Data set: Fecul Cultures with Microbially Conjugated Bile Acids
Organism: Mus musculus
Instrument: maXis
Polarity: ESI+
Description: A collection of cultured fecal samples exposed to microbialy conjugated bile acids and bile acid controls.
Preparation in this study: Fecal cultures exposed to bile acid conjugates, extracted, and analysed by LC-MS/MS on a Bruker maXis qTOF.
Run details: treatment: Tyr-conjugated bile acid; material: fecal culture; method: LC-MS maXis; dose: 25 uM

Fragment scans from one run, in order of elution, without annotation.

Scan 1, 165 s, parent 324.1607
"Ion m/z","I(rel)"
"110.0691","5"
"112.0847","11"
"120.0781","6"
"152.0355","4"
"153.0643","5"
"183.1247","9"
"183.1451","5"
"185.0959","5"
"200.1519","9"
"213.0898","5"
"213.1219","4"
"227.1152","5"
"245.1474","8"
"254.1229","8"
"255.1090","7"
"271.1486","4"
"272.1344","100"
"273.1363","18"
"310.1508","6"

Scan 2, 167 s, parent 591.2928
"Ion m/z","I(rel)"
"110.0720","9"
"148.0567","4"
"157.0959","5"
"185.0916","14"
"187.1068","4"
"223.1554","19"
"224.1537","5"
"235.0929","13"
"242.1099","4"
"251.1495","12"
"252.1452","5"
"304.1122","7"
"332.1431","100"
"333.1514","19"
"334.1475","7"
"428.1805","4"
"574.2790","5"
"591.2911","34"

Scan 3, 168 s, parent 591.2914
"Ion m/z","I(rel)"
"110.0698","9"
"185.0891","12"
"223.1536","17"
"224.1596","4"
"235.0894","16"
"251.1450","19"
"314.1331","6"
"332.1428","100"
"333.1429","14"
"379.2065","4"
"431.2088","5"
"591.2881","26"

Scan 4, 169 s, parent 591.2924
"Ion m/z","I(rel)"
"110.0701","15"
"138.0677","5"
"148.0589","5"
"185.0905","18"
"186.0923","5"
"223.1546","13"
"235.0900","26"
"251.1499","25"
"296.1198","7"
"332.1425","100"
"333.1483","28"
"334.1499","5"
"376.1942","5"
"379.2074","5"
"380.2153","4"
"424.7110","5"
"425.7061","4"
"443.2286","4"
"591.2960","23"

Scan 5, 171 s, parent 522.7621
"Ion m/z","I(rel)"
"84.0782","9"
"86.0954","27"
"129.0976","9"
"130.0467","6"
"131.1162","8"
"148.0588","16"
"157.0952","14"
"167.0807","5"
"171.0756","4"
"185.0886","35"
"187.1103","4"
"205.0906","4"
"217.0778","5"
"225.1201","6"
"235.0906","42"
"236.0914","6"
"240.1342","7"
"242.1475","22"
"245.0770","6"
"257.1573","4"
"296.1221","7"
"314.1336","18"
"332.1422","100"
"333.1469","19"
"344.1432","8"
"355.1597","5"
"356.1864","5"
"356.6857","5"
"373.1658","7"
"431.2101","4"
"444.2378","6"
"472.2367","22"
"473.2478","6"
"484.1974","4"
"499.2853","5"

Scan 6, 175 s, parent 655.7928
"Ion m/z","I(rel)"
"127.0837","10"
"148.0574","11"
"175.0874","23"
"195.0889","4"
"203.0815","25"
"204.0817","4"
"219.0946","18"
"229.1519","100"
"230.1569","10"
"274.1104","5"
"332.1327","6"
"333.1437","4"
"357.1676","5"
"377.1906","5"
"447.1534","5"
"485.2427","4"
"560.2357","4"
"655.7852","4"

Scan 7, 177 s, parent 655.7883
"Ion m/z","I(rel)"
"127.0824","9"
"129.1002","11"
"145.0606","7"
"175.0870","24"
"176.1001","7"
"177.0857","4"
"183.1468","5"
"203.0809","16"
"219.0943","11"
"229.1150","5"
"229.1532","100"
"230.1559","11"
"245.0722","5"
"256.0929","11"
"332.1265","7"
"357.1760","8"
"358.1726","5"
"388.1386","5"
"447.1534","5"
"468.2313","4"
"486.2329","4"
"582.2542","5"
"655.7955","5"

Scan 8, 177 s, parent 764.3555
"Ion m/z","I(rel)"
"112.0508","6"
"260.1213","100"
"261.1286","20"
"383.0472","4"
"491.1708","4"
"535.1729","4"
"565.2174","6"
"675.7896","4"
"728.3427","5"
"761.3344","5"
"764.3499","29"

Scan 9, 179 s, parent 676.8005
"Ion m/z","I(rel)"
"102.0516","34"
"130.0454","10"
"136.0747","18"
"182.0787","65"
"183.0869","17"
"189.0846","12"
"201.1209","32"
"215.1335","22"
"217.0817","16"
"229.1175","36"
"230.1161","11"
"244.1268","100"
"245.1313","11"
"248.1207","9"
"259.0943","26"
"261.1138","17"
"268.1660","21"
"293.1118","95"
"294.1084","14"
"310.1713","14"
"311.1271","25"
"316.1978","11"
"399.2011","10"
"431.2241","16"
"440.1695","10"
"457.2355","10"
"458.2269","10"
"463.2049","12"
"484.2804","13"
"504.2408","40"
"505.2459","11"
"530.2880","21"
"586.2672","10"
"670.3521","19"
"674.3683","32"
"676.8061","30"

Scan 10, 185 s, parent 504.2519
"Ion m/z","I(rel)"
"102.0488","8"
"110.0691","15"
"129.0598","7"
"129.0999","12"
"141.1029","7"
"155.0784","28"
"158.0963","7"
"171.0809","13"
"175.0826","8"
"187.1051","100"
"189.0897","11"
"190.0786","8"
"195.1456","9"
"197.1221","14"
"198.0861","7"
"199.0700","7"
"201.1216","25"
"213.1104","7"
"217.1322","15"
"226.1487","8"
"243.0716","7"
"244.1274","66"
"244.1588","16"
"245.1278","14"
"256.0850","9"
"263.1358","7"
"268.1243","10"
"275.1028","8"
"279.1267","11"
"339.1717","12"
"358.1633","13"
"381.1809","9"
"384.2004","11"
"410.2440","7"
"424.2113","9"
"438.2373","9"

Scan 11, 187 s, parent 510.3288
"Ion m/z","I(rel)"
"86.0942","8"
"102.0555","18"
"110.0690","7"
"120.0833","7"
"129.0991","11"
"130.0498","10"
"130.1019","7"
"148.0603","12"
"171.1466","9"
"183.1472","6"
"197.1296","6"
"199.0679","11"
"199.1422","28"
"201.1154","7"
"213.1220","100"
"214.1239","12"
"217.0779","12"
"223.1199","5"
"229.1221","5"
"235.0907","8"
"240.1286","16"
"244.0938","6"
"245.0728","6"
"247.1318","5"
"258.1418","5"
"274.1054","7"
"298.2080","5"
"311.2015","5"
"312.1854","8"
"313.1500","5"
"325.1713","6"
"331.1543","6"
"340.2002","6"
"357.2040","10"
"422.2304","5"
"454.2278","8"

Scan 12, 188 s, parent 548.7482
"Ion m/z","I(rel)"
"86.0976","6"
"101.0733","5"
"102.0502","6"
"120.0782","13"
"159.1092","5"
"173.1234","5"
"176.0775","5"
"203.0972","6"
"205.0960","6"
"213.0869","11"
"215.1356","8"
"216.0969","9"
"217.0828","7"
"229.1145","8"
"229.1521","100"
"230.1504","10"
"240.0935","10"
"241.0769","13"
"242.0839","6"
"244.1282","6"
"246.1424","8"
"258.1032","6"
"337.1190","10"
"343.1228","6"
"344.1943","6"
"357.2011","7"
"369.1358","22"
"370.1514","5"
"372.1517","10"
"373.1359","8"
"387.1618","8"
"403.1555","5"
"420.6890","9"
"466.1579","14"
"484.1691","7"
"546.2734","7"

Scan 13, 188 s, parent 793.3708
"Ion m/z","I(rel)"
"185.0872","10"
"187.1088","8"
"203.0993","34"
"207.1098","12"
"217.1174","8"
"229.1181","14"
"237.0863","13"
"244.0894","13"
"263.1385","8"
"286.1412","8"
"292.1265","15"
"294.1450","9"
"300.1531","13"
"301.1504","16"
"313.1545","10"
"331.1575","100"
"333.1574","8"
"340.1677","8"
"350.1336","8"
"360.1855","10"
"363.1624","10"
"366.1609","17"
"410.2079","12"
"411.1919","23"
"412.1843","15"
"428.2118","27"
"429.2097","13"
"435.2239","14"
"447.2204","19"
"463.2200","8"
"478.1910","10"
"546.2496","14"
"563.2836","14"
"591.2822","26"
"592.2802","10"
"793.3766","32"

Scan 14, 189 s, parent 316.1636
"Ion m/z","I(rel)"
"84.0807","5"
"104.0501","5"
"112.0862","7"
"115.0872","4"
"129.1034","11"
"139.0922","4"
"141.1034","11"
"157.1069","9"
"179.1143","5"
"183.1198","12"
"195.0724","8"
"196.0742","4"
"200.1476","28"
"213.0848","18"
"227.1098","8"
"229.1545","6"
"255.1044","17"
"256.1145","5"
"272.1324","100"
"273.1364","11"

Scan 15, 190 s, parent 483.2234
"Ion m/z","I(rel)"
"84.0808","7"
"102.0529","9"
"104.0500","11"
"127.0850","76"
"128.0870","7"
"129.0999","57"
"130.0499","9"
"148.0580","12"
"150.0560","11"
"155.0778","6"
"175.0871","100"
"176.0898","12"
"189.0842","9"
"199.0686","5"
"201.1209","7"
"203.0824","24"
"217.0767","7"
"227.0625","4"
"233.0921","7"
"235.0898","8"
"239.1449","5"
"240.1299","9"
"242.1827","12"
"245.0743","21"
"260.0989","9"
"261.0901","19"
"278.1154","12"
"339.2016","5"
"340.1566","5"
"357.2100","9"
"358.1617","7"
"376.1122","10"
"389.1826","5"
"406.2108","18"
"447.1508","5"
"468.2407","5"

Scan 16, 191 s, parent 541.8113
"Ion m/z","I(rel)"
"120.0807","6"
"147.0753","13"
"148.0766","7"
"173.1255","7"
"198.1186","5"
"204.0409","5"
"216.0980","10"
"227.0982","11"
"244.1263","100"
"245.1235","12"
"263.1365","16"
"264.1408","4"
"267.1258","5"
"279.0885","54"
"279.1310","4"
"280.0849","10"
"280.1360","4"
"329.1723","5"
"440.2400","5"
"539.3198","6"

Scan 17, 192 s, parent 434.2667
"Ion m/z","I(rel)"
"84.0776","11"
"110.0692","7"
"116.0664","9"
"120.0798","4"
"127.0853","7"
"129.0995","11"
"130.0454","6"
"136.0758","8"
"143.1212","6"
"147.0735","34"
"155.0882","5"
"169.1318","15"
"181.1349","5"
"187.1075","11"
"197.1227","7"
"201.1098","5"
"211.1410","9"
"216.1301","21"
"219.1474","7"
"226.1503","5"
"227.1238","6"
"244.1272","100"
"245.1307","23"
"254.1443","5"
"256.1644","15"
"269.2107","5"
"310.2136","7"
"311.2125","5"
"318.1768","5"
"343.1884","4"
"353.1512","5"
"353.2154","6"
"354.2149","5"
"369.2664","5"
"412.2539","5"
"428.2859","11"

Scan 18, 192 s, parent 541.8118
"Ion m/z","I(rel)"
"147.0735","12"
"216.1351","6"
"227.1016","9"
"244.1266","100"
"245.1266","17"
"246.1280","4"
"263.1381","5"
"279.0874","14"
"512.2825","4"
"530.2809","4"

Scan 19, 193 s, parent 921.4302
"Ion m/z","I(rel)"
"112.0517","8"
"147.0727","10"
"177.0493","10"
"186.0628","8"
"187.1080","9"
"197.1213","13"
"242.1166","7"
"245.1350","7"
"246.1929","7"
"261.1164","9"
"318.1441","12"
"331.1575","100"
"332.1667","28"
"363.1647","8"
"373.1672","8"
"382.1821","7"
"411.1819","18"
"428.2131","31"
"429.2103","8"
"435.2301","8"
"467.2549","8"
"482.2634","12"
"494.2242","28"
"544.2450","7"
"563.2913","22"
"574.2656","8"
"575.2640","10"
"591.2773","50"
"592.2822","19"
"642.3446","7"
"735.2947","7"
"755.3488","8"
"771.3781","8"
"825.3920","8"
"875.4644","7"
"921.4318","77"

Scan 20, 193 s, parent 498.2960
"Ion m/z","I(rel)"
"127.0896","5"
"129.0999","11"
"130.0413","5"
"143.1133","4"
"147.0742","32"
"155.0796","10"
"157.1296","5"
"159.1127","5"
"173.0878","6"
"183.1120","6"
"186.1212","5"
"187.1043","9"
"189.1230","5"
"195.1048","6"
"197.1251","10"
"201.1230","6"
"211.1090","6"
"213.0814","8"
"226.1202","5"
"227.1001","24"
"227.1372","4"
"229.1613","7"
"230.1132","6"
"243.1188","4"
"244.1277","100"
"245.1310","8"
"272.1238","6"
"325.1970","6"
"341.1649","4"
"357.1991","5"
"371.2297","6"
"426.2306","6"
"428.2501","5"
"434.2169","5"
"441.2341","5"
"452.2408","4"

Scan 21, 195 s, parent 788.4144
"Ion m/z","I(rel)"
"120.0788","5"
"138.0587","3"
"187.1053","2"
"191.0386","2"
"195.1052","2"
"201.1257","4"
"214.0817","3"
"217.0777","2"
"223.1522","3"
"230.1080","2"
"241.0645","2"
"245.0856","2"
"260.1115","3"
"279.0896","2"
"314.0930","4"
"375.0447","2"
"401.1634","3"
"457.2771","4"
"488.1781","2"
"525.2737","3"
"528.2666","3"
"532.3010","3"
"540.2849","3"
"559.2155","2"
"576.8223","3"
"638.2593","2"
"657.2700","4"
"675.3281","5"
"676.3388","3"
"692.6396","3"
"710.7719","2"
"720.6266","3"
"734.9131","2"
"771.3901","4"
"772.3937","4"
"788.4179","100"

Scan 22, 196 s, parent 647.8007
"Ion m/z","I(rel)"
"229.1528","100"
"230.1561","14"
"244.1287","13"
"387.2257","4"

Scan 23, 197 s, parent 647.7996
"Ion m/z","I(rel)"
"219.0950","6"
"229.1524","100"
"230.1570","12"
"244.1272","14"
"256.0892","5"
"360.1993","6"
"387.2187","6"
"440.2513","5"

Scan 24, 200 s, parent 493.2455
"Ion m/z","I(rel)"
"102.0506","12"
"118.0831","18"
"126.0525","15"
"129.1016","12"
"154.0482","9"
"157.0960","12"
"171.0775","34"
"189.0843","46"
"195.1077","15"
"197.1275","13"
"199.0699","31"
"199.1057","16"
"201.1223","43"
"215.1372","10"
"216.0942","24"
"217.0853","15"
"219.1313","62"
"227.0999","32"
"229.1174","11"
"244.1284","10"
"263.1367","100"
"264.1414","20"
"279.1295","18"
"296.1220","20"
"296.1563","18"
"315.1674","15"
"316.1422","15"
"324.1509","61"
"325.1538","14"
"340.1808","13"
"376.2016","18"
"393.1757","9"
"409.2433","11"
"437.2387","28"
"438.2375","10"
"454.2267","12"

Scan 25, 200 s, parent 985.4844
"Ion m/z","I(rel)"
"114.0430","5"
"129.0627","5"
"183.1429","5"
"186.0759","6"
"221.1333","5"
"296.1161","6"
"302.1435","7"
"312.1220","6"
"315.1599","7"
"324.1516","12"
"404.1800","5"
"437.2374","8"
"447.2454","6"
"494.2270","6"
"501.2299","6"
"522.2083","10"
"522.2462","7"
"540.2324","8"
"617.2935","7"
"635.3093","13"
"653.3134","30"
"654.2854","5"
"654.3271","9"
"655.3109","6"
"672.3656","14"
"766.3762","5"
"767.3729","8"
"769.4084","64"
"770.4211","28"
"771.4136","10"
"833.4063","6"
"868.4029","9"
"927.3928","6"
"961.8934","7"
"967.5034","7"
"985.4940","100"

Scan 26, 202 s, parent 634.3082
"Ion m/z","I(rel)"
"130.0481","43"
"147.0758","100"
"149.0824","10"
"173.0891","15"
"183.1443","22"
"185.0938","16"
"201.1408","10"
"203.1025","53"
"211.1402","35"
"215.1372","33"
"216.0992","12"
"229.1542","18"
"231.0960","65"
"232.0966","11"
"235.1036","11"
"243.1333","32"
"245.0779","19"
"245.1292","10"
"248.1212","28"
"259.0918","21"
"261.1632","15"
"301.1496","11"
"333.1798","12"
"346.1143","14"
"354.1621","14"
"355.1689","12"
"357.2092","84"
"358.1573","26"
"358.2180","35"
"372.1817","14"
"374.2078","10"
"465.1916","12"
"475.1699","15"
"570.2510","14"
"588.2480","12"
"632.3007","20"

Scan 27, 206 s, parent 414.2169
"Ion m/z","I(rel)"
"86.0937","8"
"110.0715","6"
"116.0684","10"
"120.0168","7"
"120.0782","100"
"121.0812","16"
"127.0827","8"
"129.1000","56"
"152.1043","9"
"154.1069","6"
"156.0816","8"
"169.1089","10"
"175.0858","6"
"187.1029","7"
"198.1249","11"
"217.0815","10"
"217.1297","7"
"226.1150","21"
"235.1039","8"
"243.1405","6"
"244.1286","37"
"255.1442","6"
"256.0916","6"
"263.1317","10"
"265.0784","7"
"267.1487","42"
"268.1488","7"
"294.1616","6"
"295.1398","10"
"302.1526","6"
"312.1540","6"
"313.1518","19"
"330.2335","7"
"331.1631","25"
"331.2279","11"
"332.1241","6"

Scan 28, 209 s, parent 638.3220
"Ion m/z","I(rel)"
"118.0846","8"
"130.0519","5"
"136.0709","5"
"147.0765","14"
"155.1204","4"
"189.0856","4"
"197.1262","4"
"199.1014","5"
"203.1008","6"
"219.1029","4"
"227.1032","9"
"242.1476","11"
"244.1273","100"
"248.1206","10"
"259.1100","5"
"288.1543","4"
"298.1773","5"
"316.1816","4"
"345.1819","4"
"358.1589","6"
"395.2343","7"
"410.2320","5"
"413.2329","5"
"414.2353","5"
"440.2578","4"
"631.3343","7"

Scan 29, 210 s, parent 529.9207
"Ion m/z","I(rel)"
"86.0973","5"
"102.0528","5"
"110.0699","6"
"118.0834","6"
"129.1006","11"
"141.1354","5"
"156.0769","14"
"157.1312","15"
"169.1333","11"
"173.1262","25"
"174.1388","6"
"185.1275","9"
"185.1647","25"
"189.0836","7"
"197.1337","15"
"199.1016","8"
"201.1217","30"
"211.1384","7"
"213.1556","10"
"214.1608","8"
"215.1365","100"
"216.1424","11"
"217.1328","9"
"243.1311","66"
"244.1285","15"
"245.1372","11"
"247.1050","6"
"263.1345","11"
"266.1200","7"
"296.1620","5"
"328.2245","7"
"352.2008","6"
"356.2148","8"
"398.2024","6"
"518.2278","9"
"526.7733","5"

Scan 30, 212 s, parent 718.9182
"Ion m/z","I(rel)"
"143.1233","5"
"169.1320","30"
"185.1598","23"
"186.1612","6"
"197.1254","35"
"204.0836","18"
"213.1183","8"
"213.1550","27"
"215.1380","8"
"221.0973","5"
"230.1073","5"
"230.1636","5"
"242.1491","5"
"244.1259","100"
"245.1093","18"
"246.1187","6"
"283.1378","5"
"286.1271","6"
"310.2115","23"
"311.2101","9"
"341.1766","10"
"372.1436","5"
"408.1838","7"
"409.2799","6"
"410.2813","9"
"431.2387","5"
"479.3123","6"
"504.2467","17"
"505.2463","10"
"514.7768","6"
"612.3418","10"
"612.8290","14"
"615.8090","5"
"715.8292","5"
"716.7378","5"
"716.8650","5"
